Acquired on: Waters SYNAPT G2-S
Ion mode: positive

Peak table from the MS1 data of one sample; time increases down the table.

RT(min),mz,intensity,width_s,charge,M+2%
1.98,367.098,3.8e3,16,-,-
1.98,234.076,3.6e3,24,-,-
1.98,154.086,3.6e3,29,-,-
1.98,155.070,3.6e3,20,-,-
1.98,206.117,3.5e3,24,-,-
1.98,183.113,3.4e3,17,-,-
1.98,178.122,3.3e3,32,-,-
1.98,292.118,2.4e3,29,-,-
2.04,188.071,2.7e5,20,-,-
2.04,316.175,2.2e5,12,-,-
2.04,151.039,1.5e5,16,-,-
2.04,146.060,1.2e5,16,-,-
2.04,121.028,4.0e4,37,-,-
2.04,144.080,3.9e4,20,-,-
2.04,302.195,3.7e4,16,1,-
2.04,118.065,3.5e4,16,-,-
2.04,309.141,2.7e4,17,-,-
2.04,143.071,2.3e4,17,-,-
2.04,205.097,2.2e4,16,-,-
2.04,344.205,1.8e4,16,-,-
2.04,123.044,1.7e4,16,-,-
2.04,281.148,1.5e4,24,-,-
2.04,190.086,1.1e4,16,-,-
2.04,137.059,9.7e3,29,-,-
2.04,197.092,9.7e3,29,-,-
2.04,134.060,9.5e3,16,-,-
2.04,423.088,8.1e3,16,-,-
2.04,269.149,7.9e3,37,-,-
2.04,255.083,7.8e3,24,-,-
2.04,212.090,6.4e3,34,-,-
2.04,286.139,5.6e3,16,-,-
2.04,115.054,5.6e3,34,-,-
2.04,196.060,5.3e3,17,-,-
2.04,167.069,5.1e3,16,-,-
2.04,139.039,4.9e3,34,-,-
2.04,163.039,4.8e3,37,-,-
2.04,211.107,4.4e3,45,-,-
2.04,160.075,3.9e3,42,-,-
2.04,230.117,3.6e3,17,-,-
2.04,198.112,3.6e3,29,-,-
2.04,169.049,3.6e3,25,-,-
2.04,257.099,3.5e3,20,-,-
2.04,141.055,3.5e3,29,-,-
2.04,197.079,3.4e3,24,-,-
2.04,437.104,3.4e3,34,-,-
2.04,451.121,3.3e3,29,-,-
2.04,111.044,3.2e3,29,-,-
2.04,173.056,3.0e3,20,-,-
2.04,252.122,2.9e3,29,-,-
2.04,183.064,2.5e3,53,-,-
2.04,234.112,2.5e3,25,-,-
2.04,283.076,2.4e3,34,-,-
2.12,395.093,8.4e4,17,-,-
2.12,338.086,2.6e4,20,-,-
2.12,153.054,2.4e4,17,-,-
2.12,259.114,2.2e4,20,-,-
2.12,162.055,1.6e4,17,1,-
2.12,197.128,1.5e4,17,-,-
2.12,125.060,1.1e4,20,-,-
2.12,235.107,9.8e3,12,-,-
2.12,194.081,9.4e3,25,-,-
2.12,295.126,8.4e3,29,-,-
2.12,180.064,7.9e3,17,-,-
2.12,195.064,7.5e3,17,-,-
2.12,261.123,6.5e3,24,-,-
2.12,210.112,6.2e3,29,-,-
2.12,151.075,5.9e3,32,-,-
2.12,425.140,5.8e3,32,1,-
2.12,165.054,5.5e3,32,-,-
2.12,567.128,5.4e3,25,-,-
2.12,223.058,5.0e3,17,-,-
2.12,371.093,4.9e3,32,-,-
2.12,211.057,4.4e3,24,-,-
2.12,215.089,3.7e3,29,-,-
2.12,327.141,3.7e3,17,-,-
2.12,236.091,3.5e3,37,-,-
2.12,295.164,3.4e3,20,-,-
2.12,210.075,2.7e3,37,-,-
2.12,119.049,2.6e3,49,-,-
2.18,272.092,3.3e4,17,1,-
2.18,360.201,1.8e4,17,-,-
2.18,263.138,8.1e3,20,-,-
2.18,252.085,6.8e3,17,-,-
2.18,219.063,6.1e3,22,-,-
2.18,179.070,6.0e3,25,-,-
2.18,149.059,5.9e3,32,-,-
2.18,227.139,5.4e3,37,-,-
2.18,365.083,5.3e3,29,-,-
2.18,193.048,5.0e3,29,-,-
2.18,199.021,4.8e3,53,-,-
2.18,205.048,3.9e3,17,-,-
2.18,274.108,3.9e3,25,-,-
2.18,409.108,3.8e3,17,-,-
2.18,211.095,2.8e3,32,-,-
2.18,357.115,2.6e3,20,-,-
2.18,181.085,2.5e3,44,-,-
2.18,403.157,2.4e3,20,-,-
2.26,109.028,2.4e4,32,-,-
2.26,351.068,2.2e4,24,-,-
2.26,399.125,1.9e4,17,-,-
